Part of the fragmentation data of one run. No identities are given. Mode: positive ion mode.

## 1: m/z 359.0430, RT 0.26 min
```text
• '359.0441' '1000'
• '269.0482' '177'
• '301.0392' '104'
• '287.0610' '78'
• '204.0238' '64'
• '257.0483' '28'
• '138.0539' '28'
• '199.9941' '27'
• '315.0517' '25'
• '270.0470' '21'
• '146.0230' '20'
• '197.9772' '18'
• '126.9738' '17'
• '181.0100' '17'
```

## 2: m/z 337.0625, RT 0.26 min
```text
• '337.0619' '1000'
• '204.0253' '138'
• '279.0577' '88'
• '233.0508' '45'
• '203.0768' '43'
• '132.0053' '34'
• '138.0537' '33'
• '217.0574' '28'
• '247.0661' '24'
• '173.1402' '22'
• '280.0597' '20'
• '146.0210' '19'
• '178.0096' '16'
• '291.0524' '16'
```

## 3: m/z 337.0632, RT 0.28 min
```text
• '337.0631' '1000'
• '279.0594' '126'
• '204.0256' '123'
• '203.0795' '59'
• '247.0688' '42'
• '132.0031' '27'
• '138.0526' '21'
• '178.0075' '17'
• '146.0196' '15'
• '204.0829' '15'
• '293.0685' '14'
• '221.0887' '13'
• '205.0228' '9'
• '134.0209' '9'
```

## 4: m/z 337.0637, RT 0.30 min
```text
• '337.0635' '1000'
• '279.0587' '116'
• '204.0249' '86'
• '132.0028' '44'
• '233.0520' '34'
• '203.0789' '31'
• '175.0484' '24'
• '221.0839' '14'
• '182.0401' '13'
• '247.0663' '12'
• '217.0562' '12'
• '138.0553' '10'
• '221.0533' '10'
• '277.0446' '10'
```

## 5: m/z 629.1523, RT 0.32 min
```text
• '337.0632' '1000'
• '315.0815' '125'
• '338.0671' '113'
• '629.1535' '69'
```

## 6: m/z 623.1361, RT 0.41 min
```text
• '331.0479' '1000'
• '623.1323' '425'
• '287.0556' '228'
• '540.0089' '186'
• '305.0681' '145'
• '332.0496' '88'
• '349.0545' '88'
• '558.0145' '73'
• '455.9885' '54'
• '225.0566' '50'
• '541.0038' '45'
• '475.9927' '41'
• '477.9929' '40'
• '243.0640' '35'
```

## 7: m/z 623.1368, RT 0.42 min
```text
• '331.0479' '1000'
• '623.1311' '466'
• '540.0032' '261'
• '349.0535' '166'
• '332.0478' '143'
• '287.0548' '102'
• '225.0583' '94'
• '269.0440' '91'
• '393.9682' '77'
• '212.9125' '62'
• '558.0103' '54'
• '331.9516' '50'
• '329.9588' '46'
• '371.9697' '45'
```

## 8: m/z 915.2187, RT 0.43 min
```text
• '623.1376' '1000'
• '331.0493' '752'
• '624.1341' '250'
• '337.0630' '237'
• '349.0587' '109'
• '293.0995' '104'
• '332.0569' '100'
• '315.0822' '96'
• '625.1367' '68'
• '629.1544' '55'
• '333.0522' '44'
• '269.0478' '41'
• '225.0530' '34'
• '287.0591' '32'
```

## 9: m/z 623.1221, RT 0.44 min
```text
• '331.0482' '1000'
• '540.0029' '187'
• '349.0532' '178'
• '477.9927' '111'
• '332.0495' '105'
• '287.0562' '92'
• '349.9609' '54'
• '558.0201' '50'
• '269.0440' '49'
• '351.9584' '45'
• '315.0791' '45'
• '331.9584' '37'
• '351.0573' '35'
• '393.9697' '35'
```

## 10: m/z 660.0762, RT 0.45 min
```text
• '315.0831' '1000'
• '581.5311' '153'
• '316.0853' '73'
• '488.0623' '69'
• '528.0410' '51'
• '471.0416' '43'
• '470.0248' '42'
• '577.0913' '42'
• '340.0535' '39'
• '502.0271' '39'
• '232.7968' '38'
• '276.0245' '38'
• '361.0054' '38'
• '372.9890' '34'
```

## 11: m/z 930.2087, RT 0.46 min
```text
• '293.0980' '1000'
• '315.0771' '373'
• '639.1080' '141'
• '638.1089' '135'
• '641.1111' '90'
• '353.0287' '67'
• '641.0518' '62'
• '331.0536' '57'
• '347.0116' '56'
• '160.0583' '53'
• '189.8003' '51'
• '638.0120' '51'
• '295.1557' '50'
• '645.1156' '48'
```

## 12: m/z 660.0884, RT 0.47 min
```text
• '315.0835' '1000'
• '316.0796' '235'
• '281.0106' '136'
• '331.0502' '83'
• '456.0169' '73'
• '558.0706' '62'
• '469.0092' '54'
• '369.0132' '53'
• '205.0060' '51'
• '244.0704' '51'
• '427.0873' '51'
• '349.0358' '49'
• '307.9962' '46'
• '477.9796' '46'
```

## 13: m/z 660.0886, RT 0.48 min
```text
• '315.0798' '1000'
• '316.0833' '111'
• '318.0800' '63'
• '406.0467' '63'
• '334.1053' '51'
• '387.0001' '51'
• '503.0741' '49'
• '556.0827' '49'
• '317.0838' '46'
• '642.0219' '46'
• '181.0684' '45'
• '502.0208' '45'
• '160.0585' '43'
• '475.9855' '43'
```

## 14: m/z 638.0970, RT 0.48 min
```text
• '293.0985' '1000'
• '160.0622' '249'
• '294.1001' '194'
• '315.0853' '140'
• '337.0654' '81'
• '382.0327' '63'
• '351.0169' '61'
• '445.5267' '57'
• '172.0761' '55'
• '292.8477' '51'
• '293.0372' '48'
• '293.9289' '46'
• '348.0208' '43'
• '238.9057' '40'
```

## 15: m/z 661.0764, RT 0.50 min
```text
• '315.0823' '1000'
• '661.0819' '472'
• '316.0912' '129'
• '345.0008' '71'
• '368.0041' '58'
• '331.0270' '57'
• '147.1150' '47'
• '160.0732' '46'
• '595.0614' '46'
• '600.1173' '44'
• '622.0438' '42'
• '484.8695' '40'
• '528.0397' '40'
• '281.0053' '39'
```

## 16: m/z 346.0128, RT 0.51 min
```text
• '302.0235' '1000'
• '346.0089' '793'
• '182.0870' '163'
• '182.0638' '155'
• '308.1140' '149'
• '326.1273' '149'
• '229.0091' '126'
• '185.0126' '109'
• '174.0089' '106'
• '187.0492' '106'
• '261.0190' '103'
• '317.0517' '103'
• '196.0311' '100'
• '229.9832' '100'
```

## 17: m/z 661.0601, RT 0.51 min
```text
• '315.0798' '1000'
• '316.0833' '231'
• '369.0110' '64'
• '147.0786' '52'
• '370.0005' '45'
• '240.3027' '43'
• '369.9542' '43'
• '577.7481' '43'
• '473.9890' '40'
• '317.0879' '37'
• '569.0557' '37'
• '318.2494' '33'
• '365.9751' '32'
• '622.0436' '29'
```

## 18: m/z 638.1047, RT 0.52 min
```text
• '293.0992' '1000'
• '160.0611' '177'
• '294.1024' '106'
• '349.0239' '89'
• '337.0570' '86'
• '512.0536' '57'
• '331.0540' '54'
• '459.0083' '47'
• '247.1000' '42'
• '457.0105' '42'
• '263.0335' '41'
• '161.0652' '39'
• '323.0145' '39'
• '295.1087' '38'
```

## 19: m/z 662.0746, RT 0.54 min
```text
• '315.0813' '1000'
• '622.0266' '477'
• '375.0056' '220'
• '316.0841' '213'
• '369.0004' '109'
• '342.0155' '90'
• '456.9765' '90'
• '255.9817' '87'
• '515.9308' '87'
• '571.0478' '87'
• '283.0038' '77'
• '132.0040' '75'
• '403.0050' '73'
• '203.9556' '65'
```

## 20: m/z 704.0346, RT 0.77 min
```text
• '644.0123' '1000'
• '645.0117' '289'
• '537.4006' '142'
• '505.9743' '130'
• '515.5511' '116'
• '132.0046' '101'
• '132.9897' '90'
• '603.0785' '90'
• '540.0817' '87'
• '468.3622' '81'
• '135.0291' '78'
• '427.7997' '72'
• '588.8796' '66'
• '646.0039' '61'
```

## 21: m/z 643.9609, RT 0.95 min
```text
• '511.3661' '1000'
• '534.7678' '1000'
• '160.0661' '930'
• '451.4000' '767'
• '497.8151' '698'
• '517.8209' '698'
• '572.7695' '674'
• '488.9245' '628'
• '366.8750' '558'
• '216.9168' '512'
• '533.9218' '512'
• '425.0383' '488'
• '514.7027' '372'
```

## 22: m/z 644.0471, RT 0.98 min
```text
• '428.9029' '1000'
• '392.7916' '903'
• '461.1432' '903'
• '322.8985' '806'
• '529.9441' '742'
• '389.9244' '709'
• '396.8188' '645'
• '554.7957' '645'
• '505.9015' '613'
• '367.9915' '516'
```

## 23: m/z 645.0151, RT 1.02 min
```text
• '525.4666' '1000'
• '645.0155' '1000'
• '144.0390' '727'
• '420.7971' '727'
• '485.9436' '591'
• '337.0719' '477'
• '389.9735' '409'
```

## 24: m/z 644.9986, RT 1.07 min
```text
• '645.0045' '1000'
• '542.0862' '700'
• '558.8280' '467'
• '564.0499' '456'
• '451.7948' '389'
• '464.9875' '367'
• '537.4366' '356'
• '514.7413' '344'
• '548.4244' '333'
• '462.8277' '278'
• '574.7404' '189'
• '466.8991' '178'
```

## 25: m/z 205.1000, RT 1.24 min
```text
• '188.0729' '1000'
• '146.0614' '301'
• '205.0983' '101'
• '147.0637' '78'
• '189.0752' '74'
• '115.0585' '66'
• '117.9372' '63'
• '187.9435' '57'
• '143.0723' '55'
• '170.0604' '49'
• '144.0917' '47'
• '150.1382' '39'
• '163.9379' '38'
• '160.0899' '34'
```

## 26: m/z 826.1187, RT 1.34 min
```text
• '622.0299' '1000'
• '205.0974' '341'
• '644.0132' '320'
• '623.0348' '153'
• '188.0702' '151'
• '715.9440' '104'
• '146.0584' '93'
• '674.9876' '91'
• '490.0236' '70'
• '632.3798' '70'
• '686.4079' '65'
• '540.9935' '63'
• '678.7787' '63'
• '476.9173' '58'
```

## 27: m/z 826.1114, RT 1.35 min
```text
• '622.0313' '1000'
• '188.0713' '171'
• '644.0016' '166'
• '249.0618' '100'
• '623.1216' '85'
• '623.0344' '81'
• '659.3853' '78'
• '202.0726' '61'
• '227.0525' '61'
• '738.0167' '61'
• '625.9977' '59'
• '203.0575' '58'
• '488.9197' '58'
• '637.0262' '58'
```

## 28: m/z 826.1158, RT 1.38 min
```text
• '622.0261' '1000'
• '644.0051' '154'
• '206.1013' '125'
• '623.0325' '123'
• '188.0727' '119'
• '643.9608' '94'
• '420.7767' '92'
• '265.0346' '79'
• '183.9686' '77'
• '785.0053' '77'
• '259.8057' '71'
• '207.1165' '58'
• '274.9363' '58'
• '747.0300' '56'
```

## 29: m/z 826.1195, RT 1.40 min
```text
• '622.0308' '1000'
• '644.0158' '327'
• '205.1000' '274'
• '206.1024' '126'
• '623.0474' '126'
• '331.9583' '80'
• '616.0342' '80'
• '651.8970' '80'
• '679.8104' '77'
• '736.5284' '77'
• '102.9719' '73'
• '707.0430' '70'
• '227.0860' '68'
• '203.0548' '65'
```

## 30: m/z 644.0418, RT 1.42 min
```text
• '249.0643' '1000'
• '298.8677' '446'
• '292.0460' '434'
• '594.9344' '385'
• '227.0806' '361'
• '368.8084' '349'
• '466.0804' '337'
• '544.8953' '337'
• '627.9064' '325'
• '531.0082' '301'
• '403.0073' '289'
• '441.7936' '277'
• '560.0316' '265'
• '458.1762' '217'
```

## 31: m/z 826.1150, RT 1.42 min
```text
• '622.0293' '1000'
• '644.0067' '289'
• '188.0702' '156'
• '205.1012' '138'
• '454.8138' '126'
• '623.0353' '109'
• '624.0279' '96'
• '659.9448' '84'
• '677.8871' '81'
• '175.0332' '79'
• '189.0706' '79'
• '203.0575' '79'
• '374.9302' '79'
• '691.8850' '77'
```

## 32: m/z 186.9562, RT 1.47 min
```text
• '146.0604' '1000'
• '170.0600' '340'
• '118.0659' '255'
• '144.0819' '181'
• '147.0651' '96'
• '117.0542' '71'
• '143.0750' '68'
• '158.0382' '47'
```

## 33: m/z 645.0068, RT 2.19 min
```text
• '567.7227' '1000'
• '469.0444' '868'
• '537.6973' '830'
• '565.9974' '811'
• '622.0831' '679'
• '385.9426' '623'
• '456.1964' '604'
• '482.8667' '604'
• '547.8377' '528'
• '585.0535' '528'
• '607.7386' '528'
• '549.7761' '491'
• '558.0688' '453'
• '626.8895' '453'
```

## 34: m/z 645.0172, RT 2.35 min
```text
• '645.0121' '1000'
• '293.0456' '977'
• '249.1022' '932'
• '353.0531' '932'
• '630.8225' '773'
• '525.5369' '682'
• '568.1266' '637'
• '373.9078' '614'
• '490.9538' '614'
• '524.8901' '568'
• '596.7260' '568'
• '491.8095' '546'
• '508.7280' '500'
• '519.9068' '454'
```

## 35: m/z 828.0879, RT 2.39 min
```text
• '828.0809' '1000'
• '86.0978' '524'
• '825.5892' '353'
• '106.0495' '312'
• '825.4287' '306'
• '810.5919' '294'
• '674.3359' '282'
• '812.0312' '282'
• '129.0988' '271'
• '826.3641' '271'
• '786.0726' '265'
• '474.8714' '259'
• '235.0274' '253'
• '665.5372' '253'
```

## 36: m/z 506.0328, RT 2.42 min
```text
• '459.2495' '1000'
• '506.0262' '1000'
• '159.0993' '981'
• '455.7330' '625'
• '401.2851' '577'
• '130.0677' '558'
• '484.5276' '538'
• '458.7671' '529'
• '487.2971' '529'
• '449.9166' '442'
• '379.7312' '423'
• '444.2503' '423'
• '377.1288' '413'
• '449.9431' '404'
```

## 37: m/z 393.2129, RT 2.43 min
```text
• '393.2121' '1000'
• '335.2708' '168'
• '331.9802' '139'
• '384.6994' '110'
• '325.1949' '107'
• '355.0450' '107'
• '361.1324' '92'
• '287.0581' '87'
• '348.9907' '84'
• '218.9550' '72'
• '376.9742' '72'
```

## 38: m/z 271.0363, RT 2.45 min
```text
• '156.0143' '1000'
• '108.0438' '247'
• '158.0113' '48'
• '86.1015' '47'
• '92.0499' '41'
• '120.0475' '36'
• '157.0062' '30'
• '174.0179' '26'
```

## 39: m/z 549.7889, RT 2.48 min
```text
• '549.7883' '1000'
• '159.0921' '209'
• '296.1535' '180'
• '110.0726' '171'
• '488.3163' '156'
• '228.0978' '102'
• '325.1554' '96'
• '533.2802' '96'
• '435.1790' '91'
• '111.0776' '87'
• '403.9548' '87'
• '488.9643' '87'
• '494.0090' '87'
• '190.0990' '84'
```

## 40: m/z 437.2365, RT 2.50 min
```text
• '437.2373' '1000'
• '394.2430' '196'
• '263.1534' '170'
• '183.1479' '117'
• '277.0197' '111'
• '368.9438' '108'
• '220.1002' '99'
• '271.1681' '96'
• '405.9536' '94'
• '159.0892' '88'
• '286.9875' '85'
• '341.9000' '85'
• '375.0117' '85'
• '395.2498' '82'
```

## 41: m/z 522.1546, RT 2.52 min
```text
• '522.1561' '1000'
• '489.1702' '109'
• '346.1181' '104'
• '199.0741' '89'
• '374.1042' '81'
• '347.1259' '76'
• '473.9283' '70'
• '424.5081' '66'
• '463.5380' '66'
• '168.0969' '58'
• '441.0215' '58'
• '449.5099' '56'
• '313.1350' '50'
• '127.0436' '48'
```

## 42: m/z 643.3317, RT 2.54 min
```text
• '643.3337' '1000'
• '215.0855' '403'
• '116.0720' '310'
• '513.3115' '302'
• '581.2075' '295'
• '127.0252' '287'
• '232.9806' '256'
• '342.1093' '256'
• '117.0759' '240'
• '319.7107' '240'
• '549.0635' '240'
• '431.9256' '233'
• '531.7792' '233'
• '465.0538' '217'
```

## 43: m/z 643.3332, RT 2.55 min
```text
• '643.3322' '1000'
• '558.9998' '716'
• '233.0003' '672'
• '446.7549' '672'
• '434.0828' '567'
• '475.7591' '552'
• '585.9503' '537'
• '364.8016' '522'
• '540.9250' '522'
• '116.0725' '507'
• '169.0968' '507'
• '379.8118' '463'
• '502.9236' '463'
• '254.8827' '448'
```

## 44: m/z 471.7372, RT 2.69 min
```text
• '86.0966' '1000'
• '132.1042' '409'
• '386.8428' '233'
• '266.0873' '224'
• '201.1187' '190'
• '133.1078' '168'
• '198.1163' '164'
• '275.1295' '164'
• '318.1300' '164'
• '310.8785' '159'
• '340.6603' '159'
• '234.0986' '155'
• '349.6632' '155'
• '173.1292' '151'
```

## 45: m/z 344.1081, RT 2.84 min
```text
• '344.1096' '1000'
• '198.0593' '100'
• '342.1895' '77'
• '132.9875' '75'
• '107.0868' '72'
• '328.0709' '72'
• '296.1045' '64'
• '138.0887' '63'
• '79.0731' '61'
• '264.9574' '61'
• '285.1089' '57'
• '314.0604' '57'
• '131.0178' '55'
• '149.0682' '55'
```

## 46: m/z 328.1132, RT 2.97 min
```text
• '328.1154' '1000'
• '120.0821' '92'
• '295.1352' '90'
• '129.0411' '82'
• '151.0976' '71'
• '218.0674' '63'
• '305.1983' '61'
• '179.1054' '60'
• '253.0448' '60'
• '198.9424' '57'
• '259.0688' '53'
• '312.0774' '48'
• '294.1272' '44'
• '313.0877' '42'
```

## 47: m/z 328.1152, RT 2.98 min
```text
• '328.1106' '1000'
• '309.0931' '119'
• '296.1360' '99'
• '82.9458' '89'
• '193.0671' '87'
• '269.1252' '87'
• '299.0861' '84'
• '183.0906' '82'
• '280.0877' '72'
• '279.0917' '67'
• '194.1556' '52'
• '246.8188' '52'
• '313.0875' '52'
• '295.1354' '42'
```

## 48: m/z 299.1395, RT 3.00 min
```text
• '299.1393' '1000'
• '211.1263' '195'
• '255.1582' '174'
• '232.0303' '160'
• '237.0927' '150'
• '198.1153' '147'
• '238.1057' '143'
• '226.8937' '126'
• '227.1165' '126'
• '253.1402' '123'
• '195.1007' '119'
• '131.0036' '116'
• '181.0874' '116'
• '254.1131' '113'
```

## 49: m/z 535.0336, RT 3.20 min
```text
• '535.0358' '1000'
• '348.9774' '601'
• '302.9914' '464'
• '188.0741' '269'
• '293.9629' '155'
• '367.1045' '139'
• '301.9862' '136'
• '410.0858' '133'
• '320.2568' '115'
• '276.9322' '111'
• '402.8365' '111'
• '464.9967' '105'
• '251.0209' '102'
• '261.9824' '102'
```

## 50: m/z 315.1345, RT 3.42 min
```text
• '315.1382' '1000'
• '299.1358' '206'
• '191.0820' '126'
• '214.0991' '100'
• '117.9951' '95'
• '230.9209' '93'
• '136.0766' '84'
• '150.0923' '84'
• '199.0787' '80'
• '229.0922' '80'
• '161.0701' '78'
• '178.0829' '75'
• '216.0991' '75'
• '146.0602' '69'
```

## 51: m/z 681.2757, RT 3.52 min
```text
• '429.1640' '1000'
• '299.1419' '937'
• '300.1443' '389'
• '430.1744' '326'
• '286.1300' '199'
• '317.1147' '164'
• '650.2533' '150'
• '657.3721' '141'
• '429.7336' '127'
• '281.0595' '124'
• '332.3391' '124'
• '260.1093' '121'
• '429.1195' '121'
• '452.7892' '118'
```

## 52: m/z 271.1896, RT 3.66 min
```text
• '271.1918' '1000'
• '195.1423' '102'
• '148.9835' '57'
• '159.1124' '57'
• '201.0583' '52'
• '195.0674' '45'
• '256.2662' '45'
```

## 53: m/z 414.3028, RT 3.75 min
```text
• '414.3070' '1000'
• '201.1653' '262'
• '321.2585' '171'
• '339.2639' '147'
• '228.1223' '124'
• '185.1369' '115'
• '211.1521' '106'
• '262.1830' '106'
• '233.7949' '100'
• '163.0342' '97'
• '395.2932' '97'
• '142.9394' '94'
• '159.1157' '94'
• '175.1534' '91'
```

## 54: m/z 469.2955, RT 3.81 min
```text
• '414.2993' '1000'
• '454.2926' '497'
• '397.2695' '383'
• '415.3016' '356'
• '191.1060' '342'
• '272.1164' '282'
• '266.2091' '269'
• '260.0970' '262'
• '409.2677' '255'
• '432.3220' '242'
• '452.2191' '235'
• '160.0619' '221'
• '184.1139' '215'
• '245.0857' '215'
```

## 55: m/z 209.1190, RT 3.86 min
```text
• '209.1215' '1000'
• '139.0443' '136'
• '153.0576' '107'
• '135.0459' '79'
• '150.0667' '69'
• '191.1089' '64'
```

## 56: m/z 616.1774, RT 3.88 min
```text
• '616.1786' '1000'
• '557.1567' '153'
• '614.1755' '116'
• '140.0748' '74'
• '558.1676' '70'
• '288.9131' '63'
• '299.1512' '54'
• '297.1246' '53'
• '142.9416' '50'
• '253.2071' '49'
• '422.2354' '47'
• '488.1985' '46'
• '343.9460' '45'
• '348.2214' '45'
```

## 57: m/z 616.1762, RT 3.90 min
```text
• '616.1760' '1000'
• '557.1633' '144'
• '558.1611' '82'
• '614.1760' '80'
• '498.1517' '55'
• '499.1570' '31'
• '599.2425' '13'
• '500.1499' '10'
• '540.0061' '10'
• '559.1753' '9'
• '571.9934' '9'
• '473.2364' '8'
• '479.2276' '8'
• '310.9298' '8'
```

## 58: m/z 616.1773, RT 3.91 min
```text
• '616.1779' '1000'
• '557.1643' '116'
• '558.1678' '54'
• '614.1812' '54'
• '498.1490' '24'
• '499.1587' '15'
• '556.1627' '7'
• '555.1688' '6'
• '497.1479' '6'
• '559.1623' '6'
```

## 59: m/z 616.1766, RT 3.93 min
```text
• '616.1771' '1000'
• '557.1628' '139'
• '614.1805' '66'
• '498.1491' '53'
• '558.1654' '48'
• '499.1476' '16'
• '555.1688' '12'
• '559.1719' '11'
• '543.1445' '7'
• '572.1546' '6'
• '500.1528' '6'
• '497.1457' '6'
```

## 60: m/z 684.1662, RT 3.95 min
```text
• '656.1677' '1000'
• '521.1440' '445'
• '657.1771' '419'
• '594.1618' '320'
• '654.1748' '209'
• '444.8399' '198'
• '679.7673' '172'
• '522.1441' '148'
• '658.1700' '145'
• '110.0731' '134'
• '668.1140' '131'
• '593.1773' '125'
• '255.2098' '122'
• '577.2479' '122'
```

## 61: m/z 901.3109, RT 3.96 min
```text
• '616.1750' '1000'
• '617.1816' '354'
• '614.1819' '104'
• '557.1656' '94'
• '618.1816' '86'
• '901.3112' '63'
• '810.5353' '50'
• '632.8597' '34'
• '647.2974' '34'
• '886.3224' '34'
• '226.1224' '32'
• '246.0856' '32'
• '558.1675' '30'
• '270.3349' '30'
```

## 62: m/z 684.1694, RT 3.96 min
```text
• '656.1726' '1000'
• '657.1658' '345'
• '594.1721' '261'
• '658.1667' '183'
• '521.1528' '141'
• '372.8045' '120'
• '595.1737' '115'
• '109.8873' '112'
• '543.9621' '107'
• '522.1473' '104'
• '665.2015' '99'
• '592.1829' '97'
• '638.1695' '94'
• '541.5590' '91'
```

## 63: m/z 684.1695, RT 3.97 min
```text
• '656.1808' '1000'
• '521.1512' '595'
• '655.1689' '201'
• '499.9508' '170'
• '545.1062' '170'
• '595.1894' '170'
• '592.1751' '167'
• '614.6990' '156'
• '657.2074' '156'
• '579.1363' '146'
• '382.0337' '136'
• '313.1187' '133'
• '556.9308' '133'
• '605.9564' '133'
```

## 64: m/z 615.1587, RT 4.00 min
```text
• '557.1633' '1000'
• '558.1645' '325'
• '498.1495' '319'
• '559.1667' '140'
• '572.1516' '135'
• '499.1478' '111'
• '496.1590' '81'
• '555.1669' '68'
• '573.1459' '65'
• '497.1488' '48'
• '484.1315' '37'
• '450.2005' '36'
• '556.1835' '31'
• '599.2386' '31'
```

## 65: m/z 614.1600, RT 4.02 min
```text
• '557.1623' '1000'
• '558.1669' '282'
• '498.1497' '241'
• '573.1480' '188'
• '572.1576' '109'
• '499.1542' '91'
• '554.1474' '71'
• '287.1389' '66'
• '559.1646' '64'
• '600.2422' '64'
• '272.0288' '59'
• '495.2182' '55'
• '560.4879' '54'
• '555.1649' '52'
```

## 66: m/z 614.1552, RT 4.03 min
```text
• '557.1663' '1000'
• '558.1651' '452'
• '614.1627' '419'
• '498.1524' '414'
• '572.1462' '170'
• '499.1611' '159'
• '476.1786' '102'
• '573.1500' '95'
• '297.1230' '72'
• '477.1806' '69'
• '554.1418' '69'
• '438.1995' '66'
• '555.2169' '65'
• '611.2510' '65'
```

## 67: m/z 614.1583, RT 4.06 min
```text
• '557.1620' '1000'
• '572.1425' '365'
• '498.1523' '323'
• '558.1701' '305'
• '612.1616' '140'
• '573.1747' '122'
• '528.1647' '112'
• '499.1495' '105'
• '499.1732' '97'
• '555.1707' '90'
• '494.1952' '86'
• '480.2051' '79'
• '313.2942' '73'
• '462.4913' '73'
```

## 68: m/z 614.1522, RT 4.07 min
```text
• '557.1649' '1000'
• '498.1463' '404'
• '572.1516' '376'
• '558.1608' '311'
• '499.1525' '184'
• '556.1738' '157'
• '476.1892' '148'
• '527.1526' '140'
• '513.1428' '134'
• '573.1522' '129'
• '555.1506' '107'
• '570.1539' '97'
• '480.1925' '86'
• '531.2375' '81'
```

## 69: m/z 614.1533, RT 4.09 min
```text
• '557.1665' '1000'
• '573.1567' '322'
• '572.1483' '278'
• '299.1378' '255'
• '558.1620' '242'
• '528.1611' '218'
• '498.1499' '198'
• '496.1665' '178'
• '477.1903' '174'
• '164.1121' '134'
• '150.1372' '131'
• '599.2727' '131'
• '573.8369' '128'
• '426.9340' '124'
```

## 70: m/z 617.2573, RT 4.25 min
```text
• '480.2144' '1000'
• '600.2495' '724'
• '299.1413' '649'
• '557.1744' '627'
• '478.2087' '567'
• '287.1450' '515'
• '289.9453' '463'
• '297.1271' '425'
• '599.2484' '418'
• '179.9626' '396'
• '495.1985' '396'
• '582.2434' '396'
• '257.1169' '381'
• '541.0057' '373'
```

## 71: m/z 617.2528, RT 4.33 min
```text
• '557.1678' '1000'
• '540.0059' '587'
• '462.2055' '557'
• '599.2523' '521'
• '299.1374' '515'
• '463.2118' '473'
• '558.0092' '437'
• '480.2248' '347'
• '297.1249' '341'
• '478.2062' '323'
• '476.1866' '317'
• '584.1783' '317'
• '254.9222' '281'
• '356.2155' '257'
```

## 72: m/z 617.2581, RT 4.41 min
```text
• '299.1436' '1000'
• '599.2530' '719'
• '481.2253' '545'
• '540.0184' '389'
• '462.2087' '365'
• '477.9879' '335'
• '476.1833' '317'
• '526.1528' '317'
• '554.1866' '317'
• '509.6914' '311'
• '455.9820' '305'
• '600.2621' '305'
• '295.1130' '287'
• '479.2090' '287'
```

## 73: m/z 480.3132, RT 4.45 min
```text
• '339.2892' '1000'
• '480.3158' '559'
• '477.3257' '339'
• '462.2974' '206'
• '340.2659' '172'
• '299.1411' '167'
• '478.3159' '167'
• '287.1395' '136'
• '314.8115' '133'
• '341.2943' '116'
• '419.2587' '116'
• '217.0770' '113'
• '339.8373' '113'
• '375.3347' '110'
```

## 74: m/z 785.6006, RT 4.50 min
```text
• '184.0734' '1000'
• '785.5956' '213'
• '185.0824' '126'
• '782.5759' '96'
• '526.8304' '71'
• '271.0505' '61'
• '200.1404' '58'
• '220.1136' '56'
• '783.3260' '56'
• '519.2983' '55'
• '293.2154' '51'
• '361.2048' '50'
• '585.2131' '50'
• '647.5369' '50'
```

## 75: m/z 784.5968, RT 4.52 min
```text
• '184.0748' '1000'
• '784.5925' '266'
• '720.2796' '94'
• '722.4698' '89'
• '781.5527' '89'
• '780.5604' '85'
• '730.7791' '74'
• '782.5570' '73'
• '769.2659' '66'
• '734.4599' '63'
• '645.5968' '57'
• '700.7917' '53'
• '684.8465' '52'
• '185.0836' '49'
```

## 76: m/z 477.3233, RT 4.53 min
```text
• '477.3191' '1000'
• '299.1370' '220'
• '306.2770' '131'
• '243.1430' '114'
• '425.3339' '114'
• '460.3130' '114'
• '185.1403' '109'
• '193.0369' '106'
• '388.1893' '106'
• '275.2082' '103'
• '297.9358' '95'
• '237.0125' '89'
• '274.1131' '89'
• '439.3108' '89'
```

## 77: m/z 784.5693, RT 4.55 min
```text
• '184.0748' '1000'
• '721.4743' '107'
• '782.5541' '79'
• '598.5027' '66'
• '752.3575' '64'
• '781.5677' '58'
• '186.0816' '55'
• '780.5679' '53'
• '344.3261' '52'
• '511.6184' '52'
• '185.0798' '51'
• '178.9426' '48'
• '780.5366' '48'
• '327.2351' '39'
```

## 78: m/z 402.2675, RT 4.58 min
```text
• '402.2685' '1000'
• '356.2592' '162'
• '378.0077' '154'
• '355.9995' '102'
• '321.0045' '96'
• '287.1889' '82'
• '161.9720' '78'
• '353.8411' '76'
• '372.3073' '74'
• '342.0251' '72'
• '356.8383' '70'
• '152.1512' '66'
• '374.8836' '66'
• '291.2380' '64'
```

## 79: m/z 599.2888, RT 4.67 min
```text
• '313.1563' '1000'
• '299.1398' '287'
• '314.1640' '163'
• '581.2506' '160'
• '89.0618' '154'
• '481.2724' '130'
• '597.3716' '130'
• '438.1964' '118'
• '561.2722' '118'
• '480.2612' '112'
• '584.4621' '112'
• '192.9411' '109'
• '444.7530' '109'
• '395.2772' '100'
```

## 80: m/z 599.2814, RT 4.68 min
```text
• '313.1546' '1000'
• '337.2686' '358'
• '314.1632' '344'
• '338.2812' '165'
• '300.1432' '146'
• '301.1466' '123'
• '290.3568' '99'
• '360.7443' '97'
• '554.7574' '94'
• '515.2706' '90'
• '336.2635' '87'
• '429.1105' '85'
• '561.2843' '85'
• '503.1131' '83'
```

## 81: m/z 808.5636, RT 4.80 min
```text
• '184.0745' '1000'
• '146.9820' '154'
• '806.5566' '138'
• '559.9243' '73'
• '310.3100' '71'
• '804.5545' '69'
• '389.2631' '67'
• '323.9572' '65'
• '704.0856' '63'
• '513.3140' '61'
• '620.0878' '61'
• '730.9008' '61'
• '575.1842' '54'
• '654.8568' '54'
```

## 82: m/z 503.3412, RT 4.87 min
```text
• '503.3358' '1000'
• '501.3297' '238'
• '485.3611' '201'
• '245.1614' '160'
• '423.1941' '154'
• '191.1857' '140'
• '373.3194' '125'
• '174.9914' '122'
• '374.1725' '122'
• '223.1717' '113'
• '347.2050' '110'
• '119.0861' '105'
• '225.1150' '105'
• '185.1186' '102'
```

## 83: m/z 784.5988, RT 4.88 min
```text
• '184.0752' '1000'
• '781.5616' '65'
• '146.9830' '57'
• '780.5456' '46'
• '722.4847' '42'
• '185.0782' '42'
• '782.5646' '33'
• '628.4559' '30'
• '597.4808' '26'
• '522.3552' '25'
• '186.0805' '21'
• '321.2354' '21'
• '125.0018' '21'
```

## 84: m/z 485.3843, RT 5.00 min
```text
• '482.3521' '1000'
• '403.3632' '906'
• '299.2599' '720'
• '431.3546' '661'
• '411.3264' '525'
• '320.2668' '492'
• '447.3642' '483'
• '449.3582' '483'
• '449.3929' '458'
• '449.2189' '432'
• '137.0960' '424'
• '257.8208' '415'
• '210.8908' '407'
• '465.3649' '407'
```

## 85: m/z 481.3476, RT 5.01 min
```text
• '481.3504' '1000'
• '423.3461' '149'
• '339.2505' '133'
• '479.3553' '124'
• '447.3528' '85'
• '465.3661' '77'
• '449.3579' '75'
• '331.2624' '73'
• '431.3548' '68'
• '429.3371' '64'
• '81.0739' '54'
• '157.1311' '54'
• '476.3704' '51'
• '218.9920' '48'
```

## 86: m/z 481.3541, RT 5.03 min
```text
• '481.3495' '1000'
• '479.3318' '257'
• '339.2512' '122'
• '413.3446' '120'
• '479.3724' '112'
• '337.2382' '105'
• '467.3759' '89'
• '203.1805' '77'
• '177.1262' '72'
• '259.2180' '70'
• '405.3441' '67'
• '153.0946' '62'
• '223.1330' '61'
• '340.2548' '61'
```

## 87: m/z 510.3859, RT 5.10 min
```text
• '510.3883' '1000'
• '507.3708' '884'
• '343.2610' '676'
• '493.3988' '410'
• '391.3188' '329'
• '473.3623' '329'
• '494.4098' '318'
• '508.3605' '289'
• '281.2199' '272'
• '320.3047' '266'
• '491.3964' '266'
• '175.1483' '248'
• '173.1151' '243'
• '227.1183' '220'
```

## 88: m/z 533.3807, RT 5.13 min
```text
• '531.3644' '1000'
• '389.3531' '145'
• '517.3875' '82'
• '452.2083' '77'
• '189.1113' '66'
• '260.1626' '64'
• '195.0326' '62'
• '336.0234' '62'
• '307.1277' '61'
• '343.2672' '57'
• '393.2880' '56'
• '531.2712' '56'
• '171.1061' '54'
• '241.0484' '54'
```

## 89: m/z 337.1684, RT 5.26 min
```text
• '337.1694' '1000'
• '335.1572' '103'
• '205.0248' '99'
• '185.0118' '87'
• '233.0881' '83'
• '189.0080' '79'
• '177.0123' '76'
• '215.0270' '71'
• '225.0399' '68'
• '184.9872' '66'
• '213.0468' '65'
• '167.0333' '63'
• '155.0128' '62'
• '205.0555' '61'
```

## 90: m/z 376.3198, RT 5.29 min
```text
• '376.3176' '1000'
• '184.0711' '170'
• '187.0114' '93'
• '306.8952' '93'
• '215.0177' '88'
• '251.2012' '85'
• '373.1061' '85'
• '234.8991' '82'
• '163.0029' '72'
• '332.2903' '70'
• '273.1109' '62'
• '337.1550' '49'
• '339.1471' '49'
• '338.1463' '41'
```

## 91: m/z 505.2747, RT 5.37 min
```text
• '281.1046' '1000'
• '503.2679' '700'
• '503.3676' '498'
• '503.4099' '369'
• '282.1101' '281'
• '283.1035' '271'
• '469.3948' '165'
• '407.3152' '145'
• '485.3953' '145'
• '189.0070' '143'
• '199.0274' '140'
• '259.1045' '128'
• '279.0957' '126'
• '213.0231' '121'
```

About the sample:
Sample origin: Homo sapiens
Mass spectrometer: maXis
Preparation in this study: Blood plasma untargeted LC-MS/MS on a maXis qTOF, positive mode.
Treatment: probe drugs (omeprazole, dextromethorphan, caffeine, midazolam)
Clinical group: after antibiotics
Method: LC-MS/MS positive mode maXis
Time: 360 min after dosing
Material: blood plasma
Project: INN - Drug Metabolism Blood
Keywords: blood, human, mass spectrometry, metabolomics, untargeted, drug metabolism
